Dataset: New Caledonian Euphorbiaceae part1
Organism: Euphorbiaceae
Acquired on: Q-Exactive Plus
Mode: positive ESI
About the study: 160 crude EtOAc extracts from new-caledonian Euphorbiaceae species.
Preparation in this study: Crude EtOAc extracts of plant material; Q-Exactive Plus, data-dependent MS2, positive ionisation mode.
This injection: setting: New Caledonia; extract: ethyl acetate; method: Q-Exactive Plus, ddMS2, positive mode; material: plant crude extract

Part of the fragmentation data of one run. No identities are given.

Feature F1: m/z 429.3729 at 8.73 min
m/z 429.373,180 / 411.362,142 / 393.353,98 / 311.295,190 / 205.123,168 / 191.107,172 / 177.092,100 / 175.112,215 / 167.071,130 / 165.092,1000 / 164.084,90 / 163.113,195 / 159.117,116 / 149.133,94 / 149.097,172 / 147.117,112 / 137.133,91 / 135.117,123 / 133.102,88 / 123.118,148 / 121.101,137 / 119.086,104 / 111.117,91 / 109.102,234 / 107.086,147 / 97.102,195 / 95.086,417 / 93.071,98 / 85.102,219 / 83.086,284 / 81.071,371 / 71.086,311 / 69.071,448 / 67.055,84 / 57.071,372 / 55.055,162.

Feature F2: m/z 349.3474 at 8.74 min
m/z 349.347,92 / 331.337,110 / 163.148,62 / 151.148,44 / 149.133,125 / 137.133,81 / 135.117,175 / 125.133,69 / 123.117,264 / 121.102,211 / 113.096,33 / 111.117,312 / 111.081,51 / 109.102,547 / 107.086,131 / 99.081,54 / 97.102,838 / 97.065,61 / 95.086,910 / 93.070,107 / 85.102,203 / 85.065,56 / 83.086,916 / 81.071,761 / 79.055,64 / 71.086,327 / 71.050,65 / 69.071,1000 / 67.055,374 / 57.071,496 / 57.034,52 / 55.055,424.

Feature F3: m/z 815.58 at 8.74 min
m/z 537.278,268 / 536.275,1000 / 535.270,677 / 534.264,127 / 508.281,87 / 507.284,47 / 463.242,39 / 462.238,81 / 461.235,49 / 448.222,41.

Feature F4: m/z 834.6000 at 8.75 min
m/z 834.595,542 / 479.343,37 / 478.339,495 / 477.335,1000 / 380.250,66 / 379.246,156 / 109.102,39 / 95.086,45 / 81.070,67.

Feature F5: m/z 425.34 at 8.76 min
m/z 269.190,39 / 189.164,45 / 175.149,43 / 173.133,38 / 173.096,43 / 163.148,36 / 161.133,51 / 149.133,59 / 147.117,62 / 137.133,36 / 135.117,89 / 133.101,84 / 123.117,70 / 121.101,83 / 119.086,39 / 109.102,159 / 107.086,116 / 105.070,34 / 97.102,125 / 95.086,154 / 93.070,55 / 89.060,84 / 83.086,1000 / 81.070,139 / 71.086,108 / 69.071,459 / 57.071,152 / 55.055,325.

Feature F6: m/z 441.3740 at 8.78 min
m/z 231.212,62 / 205.196,174 / 191.179,63 / 189.164,73 / 175.149,220 / 167.106,61 / 163.149,73 / 161.133,237 / 159.117,91 / 149.133,391 / 147.117,205 / 137.133,226 / 135.117,511 / 133.102,147 / 123.117,383 / 121.102,731 / 119.086,201 / 111.117,83 / 110.105,63 / 109.102,920 / 107.086,543 / 105.070,76 / 99.044,65 / 97.102,440 / 97.065,93 / 95.086,1000 / 93.071,290 / 83.086,287 / 81.071,530 / 71.086,65 / 69.071,418 / 67.055,63 / 64.008,355 / 64.004,297 / 57.071,124 / 55.055,398.

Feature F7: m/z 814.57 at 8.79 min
m/z 537.275,39 / 536.273,463 / 535.269,1000 / 534.262,248 / 508.278,43 / 507.277,88 / 462.237,53 / 461.233,85 / 447.217,41.

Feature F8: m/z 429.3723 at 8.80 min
m/z 311.293,84 / 219.138,66 / 205.122,121 / 191.107,112 / 177.091,131 / 175.112,75 / 173.132,48 / 167.070,58 / 166.095,82 / 165.091,1000 / 164.083,86 / 163.111,153 / 159.117,60 / 149.096,113 / 135.116,51 / 133.101,47 / 109.101,100 / 107.086,63 / 97.102,47 / 95.086,164 / 85.102,95 / 83.086,109 / 81.070,140 / 71.086,161 / 69.070,139 / 64.062,172 / 57.071,215 / 55.055,45.

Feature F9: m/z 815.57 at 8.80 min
m/z 537.281,249 / 536.277,1000 / 535.273,729 / 534.266,128 / 508.284,113 / 507.284,54 / 463.245,38 / 462.241,78 / 461.237,59 / 448.223,52 / 121.102,40 / 109.102,33 / 107.087,38 / 95.087,66 / 81.071,74 / 69.071,37 / 63.976,48.

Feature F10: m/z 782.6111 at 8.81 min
m/z 624.511,191 / 623.508,1000 / 357.208,174 / 332.197,31 / 331.193,316 / 285.187,69 / 95.087,30 / 81.071,37.

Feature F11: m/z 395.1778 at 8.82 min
m/z 311.118,514 / 182.154,154 / 109.102,33 / 98.097,1000 / 95.086,49 / 81.070,39 / 69.071,48 / 57.071,36.

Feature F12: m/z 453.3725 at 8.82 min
m/z 393.352,76 / 217.196,66 / 215.180,82 / 204.183,87 / 203.180,1000 / 201.164,147 / 191.179,182 / 189.164,492 / 187.037,71 / 175.148,151 / 173.132,41 / 163.148,90 / 161.133,199 / 159.117,69 / 149.133,127 / 147.117,204 / 137.133,73 / 135.117,139 / 133.101,246 / 133.086,63 / 123.117,121 / 121.101,213 / 119.086,250 / 109.102,271 / 107.086,176 / 105.070,80 / 97.102,174 / 95.086,430 / 93.070,73 / 89.060,229 / 83.086,143 / 81.070,181 / 71.086,74 / 69.071,171 / 57.071,94 / 55.055,86.

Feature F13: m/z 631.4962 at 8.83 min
m/z 337.274,141 / 277.216,159 / 179.144,1000 / 175.149,81 / 163.149,84 / 161.132,353 / 159.117,76 / 151.112,262 / 149.133,194 / 147.117,236 / 145.102,71 / 135.117,469 / 133.101,389 / 131.086,72 / 123.117,215 / 121.102,540 / 119.086,328 / 117.070,66 / 113.097,77 / 109.102,340 / 107.086,494 / 105.071,260 / 99.081,439 / 97.102,147 / 97.065,67 / 95.086,776 / 93.071,757 / 91.055,277 / 83.086,264 / 81.071,914 / 79.055,330 / 71.086,728 / 69.071,338 / 67.055,564 / 57.071,78 / 55.055,230.

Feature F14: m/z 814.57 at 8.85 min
m/z 537.280,41 / 536.275,437 / 535.271,1000 / 534.264,261 / 508.281,38 / 507.278,87 / 462.238,66 / 461.235,80 / 447.219,38 / 95.086,35 / 81.071,35 / 64.046,33.

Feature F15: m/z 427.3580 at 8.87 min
m/z 175.112,182 / 173.097,419 / 165.091,140 / 163.149,201 / 161.133,144 / 161.097,180 / 159.117,225 / 159.081,221 / 149.133,278 / 147.117,216 / 147.081,312 / 145.101,265 / 137.060,203 / 135.117,481 / 133.102,282 / 131.086,139 / 123.117,282 / 121.102,339 / 121.065,561 / 119.086,153 / 111.117,338 / 109.102,491 / 107.086,329 / 107.050,163 / 105.070,180 / 97.102,534 / 95.086,869 / 93.070,240 / 85.102,550 / 83.086,715 / 81.071,590 / 71.086,941 / 69.071,908 / 67.055,154 / 57.071,1000 / 55.055,373.

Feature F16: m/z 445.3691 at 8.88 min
m/z 307.300,93 / 203.108,139 / 189.127,89 / 179.070,80 / 177.164,82 / 177.091,183 / 175.112,76 / 165.091,314 / 165.055,237 / 163.149,174 / 151.076,191 / 149.133,194 / 139.075,1000 / 137.133,87 / 137.060,119 / 135.117,203 / 123.117,171 / 123.081,42 / 121.101,218 / 111.117,252 / 111.081,136 / 109.102,330 / 107.086,345 / 97.102,421 / 97.065,79 / 95.086,542 / 93.070,265 / 85.102,219 / 83.086,609 / 81.070,519 / 79.055,43 / 71.086,388 / 69.071,875 / 67.055,140 / 57.071,577 / 55.055,268.

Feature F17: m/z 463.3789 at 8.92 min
m/z 445.366,355 / 427.358,56 / 417.372,180 / 403.358,209 / 399.361,95 / 193.086,72 / 179.071,249 / 177.091,1000 / 167.070,148 / 165.091,55 / 165.055,212 / 161.133,65 / 151.076,245 / 149.096,161 / 147.118,52 / 139.076,440 / 137.060,313 / 135.118,63 / 135.081,62 / 125.060,60 / 121.101,83 / 111.117,77 / 109.101,93 / 109.066,55 / 107.086,166 / 97.102,268 / 95.086,226 / 93.070,70 / 85.102,89 / 83.086,286 / 81.071,299 / 71.086,306 / 69.071,498 / 67.055,54 / 57.071,397 / 55.055,150.

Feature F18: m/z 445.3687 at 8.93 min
m/z 307.299,92 / 203.106,183 / 193.086,98 / 189.128,89 / 177.091,342 / 165.091,348 / 165.054,288 / 163.148,115 / 151.076,225 / 149.133,220 / 149.096,110 / 139.075,1000 / 137.060,172 / 135.117,169 / 125.132,49 / 123.117,180 / 121.101,222 / 111.117,286 / 111.081,108 / 109.102,337 / 107.086,332 / 97.102,465 / 97.065,86 / 95.086,617 / 93.070,252 / 85.102,254 / 83.086,650 / 83.050,77 / 81.070,559 / 79.055,92 / 71.086,506 / 69.071,856 / 67.055,110 / 57.071,560 / 55.055,265 / 55.018,83.

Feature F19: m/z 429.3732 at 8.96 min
m/z 219.138,46 / 205.123,129 / 201.127,38 / 191.107,148 / 189.128,40 / 177.128,41 / 177.091,129 / 175.112,119 / 173.133,55 / 166.094,49 / 165.091,1000 / 165.055,36 / 164.083,52 / 163.112,172 / 159.117,64 / 149.096,132 / 147.117,52 / 145.101,51 / 133.102,38 / 123.118,40 / 123.081,37 / 121.102,44 / 111.117,48 / 109.102,108 / 107.086,51 / 97.102,74 / 95.086,163 / 93.070,39 / 85.102,116 / 83.086,88 / 81.071,154 / 71.086,210 / 69.071,166 / 67.055,35 / 57.071,299 / 55.055,60.

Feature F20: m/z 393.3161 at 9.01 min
m/z 393.315,225 / 269.187,111 / 268.182,1000 / 267.174,83 / 253.158,93 / 241.158,51 / 227.143,42 / 224.156,32 / 215.142,43 / 199.111,40 / 183.117,39 / 173.096,36 / 125.133,30 / 123.117,39 / 121.101,31 / 109.101,117 / 107.086,31 / 97.065,33 / 95.086,44 / 83.086,135 / 81.070,51 / 69.070,599 / 64.037,79 / 57.071,101.

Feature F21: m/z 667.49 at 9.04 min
m/z 223.127,138 / 222.124,1000 / 203.107,76 / 165.091,60 / 140.082,125 / 69.071,32.

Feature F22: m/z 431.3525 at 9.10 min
m/z 221.117,57 / 217.122,43 / 207.102,117 / 203.107,83 / 193.086,144 / 191.107,33 / 189.091,96 / 181.086,54 / 179.107,54 / 179.070,83 / 177.091,66 / 175.112,41 / 175.075,57 / 168.074,45 / 167.070,1000 / 165.091,128 / 165.055,151 / 161.060,49 / 151.075,374 / 137.060,65 / 109.101,62 / 97.102,54 / 95.086,100 / 85.102,147 / 83.086,91 / 81.070,84 / 71.086,250 / 69.071,103 / 64.056,47 / 57.071,322 / 55.055,40.

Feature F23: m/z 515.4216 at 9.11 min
m/z 262.253,292 / 262.230,32 / 167.070,40 / 133.102,31 / 86.097,41 / 85.077,1000 / 63.942,452.

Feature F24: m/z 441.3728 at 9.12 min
m/z 245.227,146 / 231.210,139 / 217.196,99 / 207.138,69 / 205.195,231 / 203.179,112 / 193.123,104 / 191.180,108 / 189.164,100 / 179.107,110 / 177.164,91 / 175.148,122 / 167.107,166 / 163.148,134 / 161.132,132 / 153.091,70 / 149.133,264 / 147.117,168 / 137.133,287 / 135.117,340 / 133.101,175 / 123.117,354 / 121.101,480 / 119.086,153 / 111.117,158 / 109.102,1000 / 107.086,411 / 97.102,387 / 95.086,863 / 93.071,125 / 83.086,194 / 81.070,291 / 69.071,269 / 67.055,88 / 57.071,72 / 55.055,192.

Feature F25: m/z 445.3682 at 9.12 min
m/z 221.118,148 / 217.123,86 / 203.107,470 / 197.045,299 / 191.107,146 / 189.091,212 / 181.086,93 / 177.091,243 / 165.091,650 / 165.055,231 / 163.148,74 / 163.076,76 / 151.075,346 / 149.133,160 / 149.096,88 / 139.076,999 / 137.060,210 / 135.117,179 / 135.081,74 / 123.117,93 / 121.101,230 / 111.117,327 / 111.081,84 / 109.102,371 / 107.086,210 / 97.102,555 / 95.086,569 / 93.070,264 / 85.102,306 / 83.086,758 / 81.070,620 / 71.086,511 / 69.071,1000 / 67.055,137 / 57.071,719 / 55.055,467.

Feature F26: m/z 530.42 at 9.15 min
m/z 513.414,186 / 512.410,1000 / 494.402,60 / 476.388,33 / 288.196,102 / 276.196,70 / 274.180,300 / 260.201,44 / 258.185,201 / 244.170,79 / 234.185,218 / 232.170,183 / 203.143,41 / 189.164,60 / 187.148,37 / 180.102,35 / 164.071,50 / 150.091,50 / 136.076,36 / 135.117,43 / 134.060,61 / 133.101,45 / 123.117,59 / 121.101,44 / 119.086,60 / 110.060,31 / 109.102,110 / 107.086,45 / 105.070,31 / 101.071,73 / 95.086,62 / 81.070,48 / 69.071,31 / 64.038,101.

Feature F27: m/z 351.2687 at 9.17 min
m/z 351.269,748 / 333.258,1000 / 291.211,201 / 277.195,562 / 267.211,192 / 265.195,233 / 263.179,564 / 253.195,288 / 251.181,589 / 239.180,402 / 237.164,593 / 225.164,292 / 223.148,197 / 213.164,228 / 209.133,327 / 195.117,286 / 183.117,234 / 181.101,193 / 175.148,352 / 173.133,221 / 171.117,231 / 169.101,533 / 159.117,259 / 157.101,471 / 155.086,201 / 145.102,304 / 137.133,290 / 133.101,194 / 119.086,314 / 109.102,309 / 107.086,327 / 105.071,407 / 95.086,616 / 93.070,274 / 81.070,482 / 69.071,316.

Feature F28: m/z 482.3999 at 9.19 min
m/z 482.399,1000 / 465.373,93 / 260.238,31 / 243.211,125 / 241.196,29 / 231.210,53 / 230.199,40 / 229.195,444 / 215.180,30 / 201.164,32 / 189.164,33 / 187.148,45 / 175.149,44 / 175.112,30 / 173.132,106 / 161.133,49 / 159.117,97 / 149.133,49 / 147.117,52 / 145.101,43 / 137.133,39 / 135.117,84 / 133.101,87 / 123.117,70 / 121.101,141 / 119.086,82 / 109.101,128 / 107.086,88 / 105.070,29 / 99.044,49 / 95.086,130 / 93.070,47 / 83.086,32 / 81.070,71 / 69.070,63 / 58.066,28.

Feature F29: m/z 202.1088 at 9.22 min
m/z 202.109,128 / 179.093,42 / 162.087,37 / 161.082,1000 / 159.117,36 / 145.101,33 / 134.071,37 / 121.063,38 / 120.056,148 / 93.045,53 / 79.029,44.

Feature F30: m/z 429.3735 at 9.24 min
m/z 219.138,48 / 205.122,140 / 201.127,35 / 191.107,140 / 187.112,31 / 177.127,34 / 177.091,132 / 175.112,62 / 166.094,63 / 165.091,1000 / 164.083,66 / 163.112,143 / 149.096,104 / 137.096,36 / 109.101,44 / 95.086,81 / 85.102,78 / 83.086,39 / 81.070,55 / 71.086,138 / 69.070,53 / 64.031,56 / 57.071,179.
